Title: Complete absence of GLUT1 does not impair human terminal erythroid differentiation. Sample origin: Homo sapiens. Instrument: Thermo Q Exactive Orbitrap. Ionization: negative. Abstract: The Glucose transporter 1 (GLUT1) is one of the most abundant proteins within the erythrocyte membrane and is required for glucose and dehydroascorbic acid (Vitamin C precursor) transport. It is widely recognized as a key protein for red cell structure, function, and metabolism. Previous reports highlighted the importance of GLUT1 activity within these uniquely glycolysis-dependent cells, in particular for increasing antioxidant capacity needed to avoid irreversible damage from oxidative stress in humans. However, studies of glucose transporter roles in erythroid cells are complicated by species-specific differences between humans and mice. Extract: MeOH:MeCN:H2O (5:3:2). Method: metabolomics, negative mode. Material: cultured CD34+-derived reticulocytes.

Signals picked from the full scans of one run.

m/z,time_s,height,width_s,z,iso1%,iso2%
116.971,200,7.7e3,8,-,-,-
96.007,200,7.5e3,3,-,-,-
692.972,200,7.0e3,8,-,-,-
331.284,200,7.0e3,12,-,-,-
514.359,200,6.9e3,5,-,-,-
127.896,200,5.3e3,3,-,-,-
580.494,200,9.2e3,6,-,-,-
177.058,200,7.0e3,4,-,-,-
570.465,201,2.4e4,5,1,34,30
369.301,201,1.9e4,3,-,-,-
101.059,202,6.9e3,6,-,-,-
423.074,202,6.1e3,5,-,-,-
701.541,202,5.9e3,4,-,-,-
340.203,202,1.7e4,47,-,-,-
367.215,202,8.6e3,22,-,-,-
174.933,202,8.5e3,7,-,-,-
227.092,202,7.1e3,3,-,-,-
113.023,202,6.7e3,2,-,-,-
341.196,202,6.2e3,5,-,-,-
824.578,202,6.1e3,4,-,-,-
139.013,202,9.1e3,11,-,-,-
240.081,202,8.1e3,4,-,-,-
720.149,202,8.0e3,7,-,-,-
707.575,202,7.8e3,3,-,-,-
831.594,202,7.7e3,15,-,-,-
573.108,202,5.7e3,3,-,-,-
111.007,203,6.8e3,14,-,-,-
152.034,203,5.6e3,5,-,-,-
125.899,203,1.3e4,5,-,-,-
692.470,203,1.0e4,10,-,-,-
135.944,203,9.2e3,22,-,-,-
867.466,203,8.1e3,19,-,-,-
363.185,203,6.7e3,3,-,-,-
702.544,203,4.6e3,3,-,-,-
169.065,204,7.8e3,4,-,-,-
297.279,204,7.2e3,2,-,-,-
112.014,204,7.0e3,19,-,-,-
195.905,204,6.9e3,3,-,-,-
271.118,204,6.5e3,12,-,-,-
218.852,204,6.4e3,10,-,-,-
102.955,204,6.3e3,5,-,-,-
116.893,204,6.1e3,8,-,-,-
227.014,204,6.0e3,4,-,-,-
118.028,204,5.4e3,3,-,-,-
125.898,205,1.4e4,3,-,-,-
163.042,205,8.8e3,7,-,-,-
173.063,205,8.1e3,30,-,-,-
202.970,205,6.8e3,6,-,-,-
287.113,205,5.1e3,2,-,-,-
166.013,206,8.2e3,20,-,-,-
558.332,206,6.4e3,5,-,-,-
118.931,206,4.9e4,33,-,-,-
463.343,206,1.8e4,2,-,-,-
470.260,206,1.5e4,17,-,-,-
477.359,206,1.3e4,3,-,-,-
453.314,206,1.0e4,3,-,-,-
770.570,206,9.1e3,5,-,-,-
369.258,206,9.0e3,5,-,-,-
709.506,206,8.2e3,9,-,-,-
822.649,206,8.1e3,15,-,-,-
596.348,206,7.7e3,7,-,-,-
139.013,206,7.4e3,5,-,-,-
170.045,206,5.2e3,3,-,-,-
353.342,207,9.2e3,3,-,-,-
119.931,207,8.8e3,10,-,-,-
231.087,207,8.4e3,15,-,-,-
150.001,207,8.1e3,12,-,-,-
585.360,207,7.9e3,8,-,-,-
311.295,207,7.2e3,4,-,-,-
255.088,207,6.3e3,2,-,-,-
824.578,207,7.3e3,3,-,-,-
205.053,207,6.0e3,3,-,-,-
718.486,207,8.3e3,4,-,-,-
177.058,207,7.6e3,4,-,-,-
195.044,208,1.0e4,32,-,-,-
279.233,208,8.7e3,14,-,-,-
143.034,208,6.1e3,6,-,-,-
757.656,208,5.5e4,3,1,58,-
351.251,208,4.8e4,3,-,-,-
589.468,208,4.1e4,3,1,50,-
326.187,208,3.5e4,39,-,-,-
523.349,208,2.3e4,2,1,35,-
287.994,208,2.2e4,33,-,-,-
497.092,208,1.7e4,25,1,41,-
925.844,208,1.6e4,4,-,-,-
298.156,208,1.3e4,26,-,-,-
914.780,208,1.2e4,2,-,-,-
343.219,208,1.1e4,2,-,-,-
741.497,208,9.5e3,3,-,-,-
243.123,208,8.3e3,32,-,-,-
645.130,208,7.0e3,2,-,-,-
299.149,208,7.0e3,14,-,-,-
321.210,208,6.6e3,4,-,-,-
215.128,208,6.6e3,5,-,-,-
786.672,208,6.2e3,7,-,-,-
319.241,209,5.1e4,3,1,26,35
341.223,209,2.8e4,4,-,-,-
367.225,209,2.2e4,4,-,-,-
125.898,209,1.9e4,7,-,-,-
161.044,209,9.8e3,14,-,-,-
589.517,209,9.7e3,2,-,-,-
381.240,209,9.1e3,2,-,-,-
79.956,209,8.1e3,12,-,-,-
228.204,209,6.7e3,16,-,-,-
243.087,209,6.7e3,5,-,-,-
445.372,209,4.2e4,3,1,34,-
926.846,209,1.5e4,3,-,-,-
499.089,209,1.1e4,13,-,-,-
213.076,209,8.3e3,14,-,-,-
237.149,209,5.8e3,5,-,-,-
353.342,210,9.4e3,2,-,-,-
720.150,210,8.0e3,7,-,-,-
156.990,210,6.8e3,4,-,-,-
327.180,210,6.4e3,5,-,-,-
513.363,210,2.3e4,4,-,-,-
155.107,210,8.6e3,7,-,-,-
475.391,210,8.2e3,3,-,-,-
166.043,210,7.3e3,8,-,-,-
745.137,210,8.0e3,2,-,-,-
309.280,211,4.3e4,3,-,-,-
128.931,211,7.4e3,17,-,-,-
695.466,211,6.3e3,2,-,-,-
692.471,211,1.1e4,4,-,-,-
615.360,211,9.9e3,5,-,-,-
793.558,211,8.5e3,3,-,-,-
848.453,211,8.2e3,4,-,-,-
824.577,211,7.8e3,3,-,-,-
847.581,211,7.7e3,4,-,-,-
835.532,211,7.1e3,2,-,-,-
371.138,211,5.5e3,4,-,-,-
311.295,212,8.5e3,7,-,-,-
393.296,212,1.6e4,7,-,-,-
162.912,212,9.2e3,8,-,-,-
102.955,212,7.7e3,3,-,-,-
357.122,212,6.3e3,2,-,-,-
814.544,213,8.4e3,5,-,-,-
770.571,213,8.2e3,3,-,-,-
255.196,213,7.6e3,3,-,-,-
218.852,213,7.5e3,6,-,-,-
205.053,213,7.4e3,8,-,-,-
647.305,213,6.9e3,2,-,-,-
271.119,213,6.5e3,3,-,-,-
146.965,213,6.4e3,5,-,-,-
757.524,213,6.4e3,3,-,-,-
160.910,213,1.4e4,42,-,-,-
420.152,213,7.4e3,3,-,-,-
136.990,213,5.6e3,3,-,-,-
177.094,213,5.6e3,3,-,-,-
136.897,213,1.9e4,5,-,-,-
158.911,213,1.5e4,41,-,-,-
276.053,213,9.3e3,2,-,-,-
330.291,213,8.9e3,3,-,-,-
239.128,213,6.4e3,5,-,-,-
282.252,213,6.0e3,3,-,-,-
99.007,214,7.7e3,8,-,-,-
135.944,214,6.6e3,6,-,-,-
161.026,214,5.6e3,2,-,-,-
102.018,214,1.2e4,5,-,-,-
161.934,215,1.1e4,40,-,-,-
97.930,215,7.2e3,4,-,-,-
131.015,215,6.8e3,3,-,-,-
125.899,215,2.8e4,6,-,-,-
257.939,215,1.8e4,5,-,-,-
163.042,215,1.2e4,8,-,-,-
99.043,215,9.0e3,4,-,-,-
96.007,215,8.8e3,5,-,-,-
701.540,215,8.1e3,4,-,-,-
273.075,215,8.1e3,7,-,-,-
144.044,215,8.0e3,5,-,-,-
369.268,215,7.7e3,3,-,-,-
125.059,215,6.6e3,2,-,-,-
144.065,215,6.6e3,5,-,-,-
583.377,216,1.4e4,2,-,-,-
153.867,216,1.1e4,4,-,-,-
383.316,216,1.0e4,3,-,-,-
423.074,216,9.7e3,7,-,-,-
598.497,216,7.5e3,3,-,-,-
720.149,216,7.3e3,2,-,-,-
181.024,216,6.3e3,4,-,-,-
136.862,216,3.7e4,9,-,-,-
127.896,216,1.4e4,13,-,-,-
164.034,216,6.0e3,4,-,-,-
215.128,217,9.5e3,8,-,-,-
125.898,217,3.6e4,2,-,-,-
160.942,217,1.4e4,10,-,-,-
848.453,217,1.2e4,4,-,-,-
156.943,218,5.1e4,44,-,-,-
136.897,218,3.3e4,2,-,-,-
590.339,218,2.4e4,9,-,-,-
168.998,218,2.3e4,10,-,-,-
157.049,218,2.2e4,16,-,-,-
335.295,218,1.6e4,2,-,-,-
115.002,218,1.1e4,23,-,-,-
101.059,218,9.5e3,8,-,-,-
203.074,218,9.5e3,9,-,-,-
174.886,218,8.3e3,7,-,-,-
116.971,218,7.9e3,7,-,-,-
271.118,218,7.2e3,2,-,-,-
696.957,218,1.3e4,4,-,-,-
961.604,219,2.3e4,2,1,64,-
585.528,219,2.1e4,6,-,-,-
311.117,219,2.0e4,6,-,-,-
756.528,219,1.5e4,3,-,-,-
169.015,219,1.5e4,9,-,-,-
706.482,219,1.3e4,3,-,-,-
653.458,219,6.3e4,7,-,-,-
913.583,219,5.9e4,2,1,65,-
534.354,219,5.6e4,7,-,-,-
681.550,219,5.4e4,9,-,-,-
329.288,219,5.3e4,6,-,-,-
734.531,219,3.4e4,4,-,-,-
392.308,219,2.9e4,6,-,-,-
421.148,219,2.8e4,8,-,-,-
150.988,219,1.9e4,11,-,-,-
369.301,219,1.6e4,5,-,-,-
347.093,219,1.5e4,7,-,-,-
357.246,219,1.3e4,4,-,-,-
212.998,219,1.2e4,12,-,-,-
399.251,219,1.1e4,6,-,-,-
205.089,219,1.0e4,5,-,-,-
154.050,219,9.6e3,2,-,-,-
237.098,220,4.9e4,7,-,-,-
425.185,220,4.3e4,7,1,33,-
114.948,220,3.8e4,40,-,-,-
409.311,220,2.8e4,2,-,-,-
475.382,220,2.5e4,7,1,42,-
721.147,220,2.1e4,5,-,-,-
487.268,220,2.0e4,17,-,-,-
161.099,220,1.9e4,8,-,-,-
420.152,220,1.6e4,6,-,-,-
191.107,220,1.6e4,7,-,-,-
170.045,220,1.5e4,5,-,-,-
137.985,220,1.4e4,18,-,-,-
367.215,220,1.4e4,7,-,-,-
103.038,220,1.4e4,10,-,-,-
823.645,220,1.3e4,5,-,-,-
167.019,220,1.3e4,4,-,-,-
595.373,220,1.2e4,2,-,-,-
247.137,220,1.0e4,3,-,-,-
219.087,220,1.0e4,3,-,-,-
108.900,220,5.2e4,8,-,-,-
241.217,220,4.7e4,11,-,-,-
269.248,220,3.0e4,8,-,-,-
821.647,220,2.6e4,8,-,-,-
159.941,220,2.3e4,26,-,-,-
571.325,220,2.3e4,13,-,-,-
207.105,220,2.0e4,9,-,-,-
696.454,220,1.9e4,4,-,-,-
371.138,220,1.7e4,6,-,-,-
173.117,220,1.7e4,6,-,-,-
127.039,220,1.3e4,7,-,-,-
227.092,220,1.2e4,7,-,-,-
563.354,220,1.1e4,2,-,-,-
331.284,220,1.1e4,3,-,-,-
561.437,220,1.1e4,3,-,-,-
138.018,220,5.7e4,18,-,-,-
241.073,220,5.6e4,8,-,-,-
100.966,220,3.9e4,42,-,-,-
240.076,220,2.7e4,19,-,-,-
275.168,220,2.0e4,6,-,-,-
191.073,220,1.4e4,7,-,-,-
228.204,220,1.3e4,4,-,-,-
330.291,220,1.2e4,5,-,-,-
171.047,221,4.0e4,13,-,-,-
299.098,221,3.1e4,16,-,-,-
343.267,221,2.6e4,6,-,-,-
719.149,221,2.6e4,6,1,60,-
175.078,221,2.2e4,8,-,-,-
185.154,221,2.2e4,14,-,-,-
241.108,221,1.6e4,8,-,-,-
647.305,221,1.4e4,6,-,-,-
253.093,221,1.4e4,6,-,-,-
112.998,221,1.3e4,7,-,-,-
411.233,221,1.1e4,2,-,-,-
417.340,221,6.1e4,7,1,32,-
377.289,221,6.0e4,9,-,-,-
786.505,221,5.8e4,7,1,40,-
467.286,221,5.7e4,7,1,32,-
407.265,221,5.1e4,7,-,-,-
253.217,221,5.0e4,11,-,-,-
672.454,221,4.5e4,6,-,-,-
450.296,221,4.0e4,7,-,-,-
513.357,221,3.4e4,8,-,-,-
397.254,221,3.4e4,8,-,-,-
654.461,221,2.6e4,7,-,-,-
655.457,221,2.5e4,7,-,-,-
297.243,221,2.4e4,9,-,-,-
213.185,221,2.3e4,13,-,-,-
547.421,221,2.1e4,6,-,-,-
451.291,221,1.9e4,6,-,-,-
535.351,221,1.6e4,5,-,-,-
101.059,221,1.5e4,2,-,-,-
357.122,221,1.4e4,6,-,-,-
441.262,221,1.4e4,7,-,-,-
183.102,221,1.1e4,6,-,-,-
425.363,221,1.6e4,2,-,-,-
97.064,221,1.5e4,6,-,-,-
248.080,222,1.8e4,6,-,-,-
569.328,222,4.9e4,9,-,-,-
114.018,222,3.5e4,8,-,-,-
454.273,222,2.7e4,6,-,-,-
200.985,222,2.5e4,5,-,-,-
755.526,222,2.3e4,6,-,-,-
752.524,222,1.9e4,7,-,-,-
717.980,222,1.8e4,3,-,-,-
408.267,222,1.8e4,6,-,-,-
279.233,222,1.7e4,6,-,-,-
311.295,222,1.5e4,2,-,-,-
682.549,222,1.4e4,8,-,-,-
139.013,222,1.4e4,6,-,-,-
403.288,222,1.4e4,6,-,-,-
122.031,222,1.3e4,4,-,-,-
135.044,222,1.2e4,2,-,-,-
671.446,222,6.5e4,6,2,83,-
285.083,222,6.1e4,8,-,-,-
143.070,222,4.6e4,13,-,-,-
110.897,222,4.1e4,5,-,-,-
709.462,222,3.9e4,3,2,92,-
245.103,222,3.8e4,8,-,-,-
299.044,222,3.1e4,15,-,-,-
71.012,222,2.8e4,17,-,-,-
240.081,222,2.3e4,6,-,-,-
722.471,222,2.0e4,6,-,-,-
173.063,222,1.9e4,9,-,-,-
169.086,222,1.8e4,13,-,-,-
281.248,223,6.4e4,9,-,-,-
705.479,223,5.9e4,2,2,79,-
820.563,223,5.5e4,6,1,78,-
736.528,223,5.4e4,6,1,48,-
215.051,223,5.3e4,17,-,-,-
790.540,223,5.2e4,4,1,43,-
217.853,223,5.1e4,6,-,-,-
288.072,223,5.1e4,2,-,-,-
411.169,223,5.0e4,7,-,-,-
159.047,223,4.8e4,10,-,-,-
778.560,223,4.5e4,3,-,-,-
692.471,223,4.2e4,6,2,109,-
672.956,223,4.0e4,4,2,74,-
696.957,223,3.9e4,1,-,-,-
785.669,223,3.8e4,5,1,61,-
694.467,223,3.4e4,3,1,72,-
770.570,223,3.2e4,3,1,51,-
866.464,223,3.0e4,4,-,-,-
718.988,223,3.0e4,2,-,-,-
259.118,223,3.0e4,5,-,-,-
772.529,223,2.9e4,5,1,45,-
125.899,223,2.9e4,5,-,-,-
562.351,223,2.9e4,6,-,-,-
816.447,223,2.9e4,3,-,-,-
790.593,223,2.9e4,3,-,-,-
221.081,223,2.8e4,5,-,-,-
269.212,223,2.6e4,12,-,-,-
158.081,223,2.5e4,8,-,-,-
597.367,223,2.4e4,6,-,-,-
796.586,223,2.4e4,5,-,-,-
221.066,223,2.4e4,15,-,-,-
848.451,223,2.4e4,3,-,-,-
745.138,223,2.4e4,8,-,-,-
273.134,223,2.4e4,7,-,-,-
470.261,223,2.3e4,3,-,-,-
257.139,223,2.0e4,8,-,-,-
847.582,223,2.0e4,3,-,-,-
315.075,223,1.9e4,11,-,-,-
257.103,223,1.9e4,8,-,-,-
113.059,223,1.8e4,9,-,-,-
214.859,223,1.7e4,15,-,-,-
759.617,223,1.7e4,3,-,-,-
619.483,223,1.6e4,5,-,-,-
243.087,223,1.5e4,3,-,-,-
156.029,223,1.4e4,3,-,-,-
170.081,223,1.4e4,4,-,-,-
844.607,223,6.1e4,3,1,40,-
762.508,223,6.1e4,6,1,48,-
864.575,223,6.1e4,3,1,40,-
719.534,223,6.0e4,3,1,31,-
910.454,223,5.7e4,2,-,-,-
142.924,223,5.4e4,3,-,-,-
746.514,223,4.3e4,3,-,-,-
822.573,223,4.2e4,4,-,-,-
824.544,223,4.2e4,3,1,69,-
850.561,223,4.2e4,2,-,-,-
846.621,223,4.1e4,2,1,68,-
760.514,223,3.9e4,3,-,-,-
816.577,223,3.5e4,3,-,-,-
461.116,223,3.3e4,9,-,-,-
568.361,223,3.3e4,3,-,-,-
862.558,223,3.2e4,3,-,-,-
786.531,223,3.2e4,3,-,-,-
736.492,223,2.8e4,7,-,-,-
709.506,223,2.8e4,6,-,-,-
580.234,223,2.7e4,2,-,-,-
782.497,223,2.6e4,2,-,-,-
438.299,223,2.5e4,2,-,-,-
735.521,223,2.4e4,2,-,-,-
468.135,223,2.2e4,2,-,-,-
842.591,223,1.8e4,2,-,-,-
144.044,223,1.7e4,6,-,-,-
339.002,223,1.6e4,4,-,-,-
606.378,223,1.5e4,7,-,-,-
885.548,223,1.4e4,2,-,-,-
